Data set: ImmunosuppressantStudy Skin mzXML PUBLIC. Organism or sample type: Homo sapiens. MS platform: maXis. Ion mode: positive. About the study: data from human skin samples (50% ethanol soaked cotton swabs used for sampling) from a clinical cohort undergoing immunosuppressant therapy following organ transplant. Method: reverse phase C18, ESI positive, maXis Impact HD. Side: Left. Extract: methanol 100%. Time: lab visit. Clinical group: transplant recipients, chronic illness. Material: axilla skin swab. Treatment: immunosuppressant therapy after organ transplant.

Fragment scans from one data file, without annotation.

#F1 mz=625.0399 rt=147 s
269.937 3
289.945 3
331.954 4
393.970 4
413.981 4
415.972 5
455.986 4
475.994 6
477.989 7
540.005 17
541.008 5
558.015 7
622.029 100
623.030 32

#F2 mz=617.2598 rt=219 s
153.054 18
232.961 21
245.939 18
289.941 22
290.918 29
291.942 21
307.042 21
331.929 19
373.954 15
403.431 20
411.196 22
415.175 20
415.970 14
416.048 23
455.990 29
465.235 19
477.989 35
478.984 17
540.003 100
540.380 20
558.000 13
615.239 30

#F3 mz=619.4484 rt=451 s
125.990 18
136.983 16
241.943 15
248.981 15
263.953 21
269.942 25
285.948 14
289.943 17
290.924 34
331.957 22
351.957 22
352.949 15
391.975 21
393.971 53
413.981 19
415.971 26
455.985 22
475.991 34
477.992 71
495.999 16
540.006 100
558.012 30

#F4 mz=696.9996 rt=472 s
117.092 70
135.103 68
175.134 68
177.070 72
189.112 51
233.171 100
251.195 70
275.034 68
289.060 58
291.211 49
311.297 68
312.292 55
317.714 64
325.165 64
329.199 60
371.233 45
447.310 75
487.339 45
505.126 58
505.331 49
612.898 74
694.491 77

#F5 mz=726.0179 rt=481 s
99.080 52
117.091 53
157.120 62
175.120 66
184.892 84
233.177 100
243.143 64
253.926 60
255.158 43
270.155 52
273.188 74
274.170 60
291.211 55
313.276 53
372.245 48
389.256 67
487.327 34
545.370 47
561.369 38
589.907 66
670.467 62
720.354 59

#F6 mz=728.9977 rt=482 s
117.090 20
124.090 9
124.141 9
167.100 10
175.096 9
186.118 11
201.955 10
233.175 19
255.165 10
263.962 11
267.143 9
292.214 9
331.934 10
387.288 9
487.320 11
515.319 10
564.650 10
587.549 18
677.447 9
720.937 10
727.466 15
728.995 100

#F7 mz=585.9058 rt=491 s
94.066 100
176.033 85
178.092 79
181.075 72
197.091 87
271.101 79
295.190 77
303.313 97
327.190 87
351.210 85
401.254 77

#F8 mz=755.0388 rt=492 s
117.091 56
157.123 33
158.131 34
175.134 97
176.136 29
233.173 100
255.159 33
256.159 31
291.226 51
292.211 28
300.963 28
301.162 28
389.253 39
418.909 29
478.860 28
513.291 30
580.316 30
620.425 30
679.457 34
683.442 31
697.366 36
738.517 32

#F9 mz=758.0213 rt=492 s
96.933 6
97.101 6
117.091 7
175.133 6
176.138 9
184.074 6
215.159 6
224.018 6
226.954 10
255.146 6
291.240 7
314.164 7
331.210 7
401.182 6
429.259 6
447.290 6
494.946 6
547.403 7
674.558 6
755.703 7
756.489 6
758.020 100

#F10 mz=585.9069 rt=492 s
118.093 83
125.091 67
157.123 100
178.097 65
179.105 61
195.971 46
200.861 67
313.275 89
326.960 74
336.203 70
456.416 70
565.383 57

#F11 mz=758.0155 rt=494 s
95.065 15
103.076 16
117.096 15
123.039 14
133.083 15
169.108 15
175.133 22
177.144 13
187.131 13
211.944 12
233.177 18
291.212 12
304.789 13
419.247 13
468.350 13
483.363 13
522.404 12
573.849 16
631.426 12
679.466 12
756.515 27
758.019 100

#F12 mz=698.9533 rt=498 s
87.045 17
104.002 8
165.049 8
200.119 14
203.127 15
204.134 8
234.892 8
301.073 9
310.286 8
311.290 11
327.237 8
340.180 7
341.199 11
361.241 8
362.241 7
469.243 7
533.333 8
534.344 10
534.747 8
675.448 12
675.946 16
698.950 100

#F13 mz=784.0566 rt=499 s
105.066 37
117.091 71
118.094 49
125.099 46
140.069 43
175.135 58
176.133 43
184.071 69
204.154 43
215.148 39
233.176 100
284.823 39
307.776 39
346.785 42
389.899 37
447.300 58
490.301 53
534.338 51
611.287 39
667.423 45
781.632 40
781.872 39

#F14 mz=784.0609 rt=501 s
83.911 47
117.090 91
133.134 63
146.098 38
172.035 37
175.134 100
184.070 41
184.882 47
219.127 42
233.174 88
242.848 42
255.157 74
270.251 42
323.107 38
342.773 47
399.251 42
417.264 42
429.296 94
466.779 38
505.332 53
545.364 47
598.232 56

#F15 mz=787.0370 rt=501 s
97.086 8
99.080 7
117.092 14
124.086 24
149.130 9
165.077 9
168.041 8
175.131 9
184.078 9
233.175 8
241.147 7
299.060 9
309.281 7
371.251 8
388.736 8
389.250 8
471.303 7
719.493 7
783.924 8
785.385 8
785.519 24
787.039 100

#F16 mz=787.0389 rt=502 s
117.092 18
124.089 11
125.085 7
175.129 10
177.119 6
203.001 7
233.173 8
255.213 6
291.213 9
299.058 7
311.122 6
313.198 6
331.161 8
331.952 6
365.193 7
371.236 11
429.285 10
532.283 7
720.499 6
738.556 6
784.108 7
787.044 100

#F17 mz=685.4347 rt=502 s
87.046 6
88.048 7
133.090 6
145.087 6
184.909 6
185.077 5
248.940 5
255.175 9
300.065 8
339.024 6
363.922 6
377.166 6
382.195 6
394.945 5
409.252 6
496.268 6
552.317 6
566.232 5
571.043 5
666.642 5
683.380 5
685.434 100

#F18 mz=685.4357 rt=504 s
140.962 5
184.887 4
185.079 4
195.975 5
216.921 5
284.818 3
299.061 7
314.241 5
325.269 4
380.223 5
402.755 4
448.912 4
465.845 4
497.272 3
537.334 4
552.329 4
553.321 3
636.389 4
685.436 100

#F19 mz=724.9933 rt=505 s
87.043 100
111.086 32
175.129 23
203.128 68
212.042 32
233.028 28
261.173 26
284.274 24
300.089 24
333.206 23
346.788 28
359.203 26
417.241 26
495.265 47
525.846 24
552.341 25
607.386 36
631.399 28
685.438 40
686.445 30
687.427 29
703.459 30

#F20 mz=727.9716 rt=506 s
87.043 34
215.969 17
268.316 14
283.259 16
317.874 14
371.226 14
379.742 17
417.271 19
434.959 14
487.331 16
515.326 17
533.319 14
649.415 15
685.434 30
686.438 37
704.469 21
707.461 17
712.423 15
725.484 28
725.524 29
725.819 23
727.972 100

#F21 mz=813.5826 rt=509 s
117.090 100
175.133 58
184.886 28
204.128 27
215.148 30
233.176 51
234.171 37
251.179 31
255.159 27
281.244 28
285.812 27
299.061 41
320.931 33
327.107 30
331.205 50
355.072 34
371.240 39
411.196 31
581.271 31
610.406 30
621.412 28
719.482 58

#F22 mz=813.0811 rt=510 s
115.075 27
117.091 100
118.097 20
135.104 25
152.085 22
159.137 35
175.133 41
233.177 59
234.175 22
273.696 20
291.219 41
309.228 20
313.204 29
331.213 22
341.150 21
354.978 20
371.244 27
389.251 20
390.265 26
429.274 20
545.374 20
811.398 24

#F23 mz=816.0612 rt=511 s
89.062 6
117.091 18
135.122 6
175.132 18
233.173 10
253.945 6
269.250 8
310.290 6
339.273 8
386.975 7
390.254 10
487.347 10
500.229 7
509.662 6
559.510 9
563.386 8
606.379 7
681.076 7
812.959 7
814.526 7
814.559 12
816.064 100

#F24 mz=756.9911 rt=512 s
87.043 35
119.058 10
197.128 9
200.950 9
203.130 16
233.177 10
256.124 10
261.173 20
291.208 9
341.197 14
347.020 9
375.154 9
417.239 14
457.273 9
591.369 11
687.439 12
733.489 10
733.985 11
736.652 10
754.204 12
754.662 10
756.992 100

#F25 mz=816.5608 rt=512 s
101.095 12
117.090 19
133.088 11
157.106 12
175.132 10
291.217 24
295.889 11
313.137 12
314.201 16
328.817 11
487.311 11
545.346 11
589.230 11
621.416 12
680.466 12
724.782 11
793.111 13
808.926 11
813.668 11
814.554 32
815.045 30
816.568 100

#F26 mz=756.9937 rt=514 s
87.043 22
97.070 9
103.021 7
117.088 6
121.098 6
215.157 6
262.175 7
302.769 7
309.285 7
341.187 10
358.427 6
359.200 7
389.259 7
417.262 9
460.164 7
522.765 7
549.264 7
708.447 9
716.427 9
733.486 12
734.008 7
756.992 100

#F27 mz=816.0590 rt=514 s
117.091 17
129.003 10
133.086 28
153.099 9
170.029 10
209.971 10
221.130 12
233.172 18
244.163 10
277.143 11
299.061 11
328.976 9
353.165 9
389.251 11
499.311 9
604.409 9
642.070 9
643.382 9
680.463 9
705.615 11
812.463 10
816.059 100

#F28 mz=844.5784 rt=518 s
87.041 8
89.066 9
117.088 18
133.083 15
157.106 8
175.133 12
177.146 8
207.107 11
233.174 28
255.152 9
269.139 9
281.238 9
283.267 26
291.215 13
313.196 10
331.210 8
371.238 8
389.257 10
429.286 13
561.532 8
841.601 9
844.585 100

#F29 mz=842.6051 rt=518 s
115.079 24
117.090 100
133.088 22
145.068 21
175.137 51
204.154 23
233.173 58
270.254 22
282.044 21
291.213 32
299.055 27
313.201 44
327.198 21
363.193 21
429.285 23
448.297 23
507.344 21
541.414 23
559.509 34
560.524 29
815.402 29
842.608 25

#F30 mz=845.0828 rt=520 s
89.060 6
99.080 6
117.091 6
133.088 11
177.112 13
188.101 5
191.011 7
233.173 11
234.176 7
283.264 15
291.221 7
299.066 10
310.300 5
331.210 6
339.182 8
371.234 6
389.254 5
525.289 6
559.516 8
842.902 5
843.568 15
845.078 100

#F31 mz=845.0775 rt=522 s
117.088 12
133.087 15
140.065 8
144.077 7
147.058 7
157.118 9
177.137 9
188.101 7
221.138 8
247.132 7
283.262 9
299.059 7
309.162 7
309.275 7
311.198 7
355.074 7
389.250 12
447.293 7
560.514 7
823.542 7
843.559 16
845.080 100

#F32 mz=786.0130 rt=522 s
87.044 25
117.091 8
144.076 8
151.111 9
175.099 8
184.895 10
187.133 7
233.172 10
261.165 13
281.051 10
284.806 10
387.229 10
427.215 8
533.343 9
559.509 10
560.515 8
591.380 7
728.453 9
762.524 11
763.019 12
783.531 10
786.013 100

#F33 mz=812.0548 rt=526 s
87.043 100
87.897 19
117.091 28
117.123 17
145.084 22
157.121 25
175.135 26
203.129 43
221.145 17
261.172 22
292.112 17
299.058 28
314.213 18
341.200 31
356.800 17
399.232 20
515.324 21
533.330 19
591.362 26
791.533 21
809.736 27
810.554 28

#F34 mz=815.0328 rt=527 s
87.043 34
102.065 8
117.092 8
177.115 15
200.120 17
200.957 9
233.175 9
261.171 20
283.242 8
297.277 10
334.194 7
341.192 23
342.201 10
417.254 11
418.241 9
592.375 7
708.471 7
713.726 8
765.494 10
794.435 8
812.876 8
815.033 100

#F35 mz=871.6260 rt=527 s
99.076 38
117.091 66
133.085 44
175.131 71
179.119 38
186.122 69
221.074 33
225.047 37
233.173 100
239.101 55
255.159 41
255.232 33
263.238 39
283.259 55
291.217 44
299.051 30
302.205 33
387.231 30
407.301 37
545.375 32
563.373 63
731.973 34

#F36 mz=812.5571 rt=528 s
87.043 99
117.089 22
157.122 25
177.116 18
203.127 100
204.131 20
229.141 21
233.174 20
234.038 17
255.160 16
283.267 23
299.063 26
316.207 17
417.247 26
457.277 32
533.331 23
534.331 19
631.407 21
643.533 17
747.481 18
763.077 18
812.559 16

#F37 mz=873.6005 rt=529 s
89.060 8
117.092 17
119.051 10
133.086 10
157.121 9
175.132 13
177.109 6
186.121 10
232.129 6
233.173 16
239.091 8
244.167 8
251.084 7
283.176 8
291.212 6
371.240 15
505.336 8
661.462 8
849.370 7
849.691 8
870.914 6
873.600 100

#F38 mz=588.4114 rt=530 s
87.994 30
117.091 100
170.029 36
233.175 31
253.146 38
261.129 41
291.191 25
331.219 52
351.224 48
369.235 26
371.239 68
389.248 37
419.113 28
447.297 61
496.324 35
507.366 30
527.336 31
545.380 26
585.420 27

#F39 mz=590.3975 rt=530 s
105.005 9
117.089 13
135.103 8
140.067 8
242.854 12
254.183 8
282.281 8
285.193 11
289.168 8
309.323 15
310.310 32
311.328 8
389.244 18
400.269 8
447.284 11
458.294 8
554.371 9
563.377 8
587.546 17
588.374 12
588.548 9
590.395 100

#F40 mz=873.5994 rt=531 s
117.091 19
120.057 8
133.085 14
175.130 28
177.113 13
188.103 9
189.092 8
231.156 8
255.154 14
303.199 8
310.279 8
327.207 8
505.332 20
545.384 7
738.508 8
757.684 8
795.536 7
849.030 8
870.441 11
870.973 11
871.459 11
873.601 100

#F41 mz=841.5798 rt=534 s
87.044 100
88.047 46
117.090 70
133.084 43
159.139 27
175.133 62
177.114 36
203.126 79
204.130 38
233.173 35
239.090 36
261.167 48
269.249 34
283.264 78
300.006 31
313.204 32
399.242 42
415.219 29
475.292 31
591.358 55
705.429 27
820.578 31

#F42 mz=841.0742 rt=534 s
87.044 100
88.046 31
175.131 42
177.112 30
203.129 49
255.157 21
261.167 34
269.251 23
283.170 20
283.265 59
299.058 22
341.190 34
355.070 20
417.246 20
457.271 21
475.276 25
491.276 20
591.371 27
763.483 22
821.060 21
837.672 22
841.069 29

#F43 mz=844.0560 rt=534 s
87.043 22
99.077 13
119.051 11
133.086 27
177.112 26
200.121 10
203.098 11
203.129 34
207.103 10
229.135 11
281.254 11
283.174 25
283.265 19
284.263 12
301.080 10
309.188 11
309.280 13
341.192 13
475.286 25
823.563 11
841.677 10
844.058 100

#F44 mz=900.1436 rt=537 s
87.044 50
115.078 48
117.091 100
119.053 37
150.136 29
175.128 63
176.133 36
215.142 45
233.172 67
234.184 45
291.220 33
299.063 28
309.285 38
311.294 50
313.197 28
349.276 33
353.299 33
425.300 26
429.273 40
486.956 31
897.678 26
900.134 45

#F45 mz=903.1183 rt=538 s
89.059 10
118.084 7
133.085 11
147.049 11
175.134 21
176.133 8
177.107 13
233.175 9
255.232 9
263.190 8
269.247 16
274.193 8
283.260 16
299.065 11
309.279 9
326.316 9
356.075 9
447.289 9
899.870 9
899.942 10
901.162 9
903.122 100

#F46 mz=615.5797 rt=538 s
159.119 6
161.014 7
201.135 8
226.944 6
257.221 6
286.756 6
295.894 4
337.131 6
341.305 6
349.160 6
353.187 6
368.946 5
373.197 6
411.214 5
483.446 9
589.361 8
612.376 6
613.343 7
615.578 100

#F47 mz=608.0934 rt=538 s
118.099 73
123.039 68
173.120 57
190.024 60
263.959 60
317.885 63
327.039 55
330.187 55
332.214 55
371.241 88
381.732 63
386.963 58
389.254 100
390.256 58
458.810 60
467.304 53
525.870 62
545.375 58
563.382 77
588.380 62
603.699 78
605.394 57

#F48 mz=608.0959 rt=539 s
117.090 70
169.036 62
175.136 53
184.887 36
215.131 34
233.177 100
253.873 35
310.276 40
313.204 93
331.212 38
371.241 36
429.286 35
438.280 38
516.903 35
554.893 33
563.391 38
588.395 34
605.416 51

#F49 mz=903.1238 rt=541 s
115.075 12
117.094 11
119.045 7
147.050 14
153.140 8
175.134 13
186.123 9
232.138 9
234.183 12
269.241 10
291.211 8
299.056 8
309.280 10
371.246 11
447.298 12
736.486 13
853.578 8
878.027 8
901.104 8
901.457 8
901.615 11
903.126 100

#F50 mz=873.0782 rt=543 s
87.043 9
115.074 7
133.086 9
147.046 7
158.126 10
163.079 9
166.090 8
177.112 19
189.094 8
203.128 15
255.233 8
261.175 12
283.173 9
283.263 16
287.186 9
319.214 7
359.202 8
475.281 7
869.453 10
870.452 7
870.592 14
873.081 100

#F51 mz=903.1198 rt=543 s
89.060 8
115.074 10
119.053 10
133.086 11
133.134 8
159.103 8
176.135 11
177.110 9
221.143 10
233.124 8
233.173 8
265.253 8
276.152 9
283.261 13
309.277 15
338.833 8
364.146 8
448.295 9
603.409 8
615.569 9
901.549 8
903.124 100

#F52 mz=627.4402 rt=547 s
95.085 62
115.074 35
117.091 57
175.131 38
178.994 35
211.941 38
233.178 39
235.960 42
253.113 36
271.151 58
295.187 36
299.066 36
317.883 55
380.732 44
389.253 100
409.260 39
429.302 51
438.793 40
478.886 40
553.908 36
603.024 39
621.419 89

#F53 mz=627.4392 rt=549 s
109.101 36
117.091 100
133.079 43
157.122 36
175.131 70
190.901 39
231.162 37
233.172 54
234.184 40
313.200 85
319.196 36
365.204 38
371.240 39
389.253 79
430.291 39
473.315 38
496.822 42
506.340 48
545.362 48
609.054 37
622.428 45

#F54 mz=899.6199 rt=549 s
87.043 100
133.084 30
145.083 28
175.133 32
200.116 38
203.127 84
225.041 40
239.094 30
255.157 48
255.231 29
261.171 48
279.183 35
307.264 30
311.301 35
319.208 43
371.247 33
417.246 29
515.320 41
823.535 33
897.138 53
897.392 32
899.611 43

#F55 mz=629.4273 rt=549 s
117.092 16
198.023 11
245.839 10
295.897 20
342.236 11
368.948 12
389.255 11
410.276 12
429.286 22
456.357 10
487.327 14
505.339 12
545.361 14
563.382 13
583.906 11
627.200 14
627.702 12
629.426 100

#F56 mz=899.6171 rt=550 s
87.043 91
99.080 28
117.092 52
119.054 32
145.086 26
157.121 52
203.128 100
227.207 36
233.169 26
261.168 52
262.173 25
281.242 24
283.262 43
287.189 46
297.272 31
309.284 25
319.210 23
417.258 34
430.098 24
689.432 28
896.328 24
899.624 58

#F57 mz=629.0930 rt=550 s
89.049 10
140.081 8
205.052 8
233.174 13
291.204 8
295.900 12
311.187 9
312.183 9
313.698 8
317.882 10
331.208 9
335.173 8
351.233 8
383.216 9
409.768 8
447.294 15
515.718 9
554.879 8
603.411 11
619.305 12
621.408 9
629.095 100

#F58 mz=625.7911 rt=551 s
117.091 47
137.137 24
145.089 24
156.094 25
157.109 27
169.039 24
175.133 69
186.126 27
195.969 35
198.077 23
311.297 32
313.197 35
361.177 25
387.230 27
389.251 33
409.277 25
416.975 25
455.991 25
505.345 29
622.030 40
623.025 100
624.031 33

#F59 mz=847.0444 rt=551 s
89.057 29
119.054 27
133.085 79
144.078 32
147.044 25
166.093 34
167.049 25
177.112 100
188.105 46
255.231 30
283.172 24
283.262 68
284.266 44
287.140 25
299.059 30
301.060 33
309.189 33
355.070 28
551.307 31
843.556 25
844.065 62
844.558 35

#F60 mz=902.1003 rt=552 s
87.045 20
101.073 6
117.091 9
119.052 7
133.085 11
157.126 9
177.114 11
221.140 8
269.249 8
297.273 10
309.277 9
323.258 8
355.068 6
359.202 10
360.028 8
475.296 7
631.407 9
707.450 6
881.294 7
899.617 9
900.120 10
902.099 100

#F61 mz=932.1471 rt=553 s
87.044 22
117.078 16
117.093 16
133.086 20
145.069 16
147.052 15
155.170 12
207.104 15
233.120 16
239.092 12
269.246 23
283.265 77
284.266 14
291.217 13
311.296 32
312.296 20
429.093 14
928.990 19
929.688 14
930.466 15
930.619 21
932.151 100

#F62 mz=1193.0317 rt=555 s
89.058 33
119.051 43
133.086 100
147.048 16
159.101 22
160.105 24
163.079 20
166.092 15
167.055 16
177.112 37
187.113 15
189.095 13
191.088 19
207.103 52
208.104 20
225.047 13
239.094 19
251.132 28
252.135 15
471.269 13
601.362 12
1193.023 16

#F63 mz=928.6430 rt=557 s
87.043 100
88.045 24
89.057 20
115.073 19
117.090 18
133.087 22
163.079 22
177.112 20
203.128 53
233.173 28
244.162 19
261.167 33
269.245 60
281.242 31
283.263 23
291.211 28
311.299 16
351.235 16
421.231 16
925.704 17
926.987 22
928.645 22
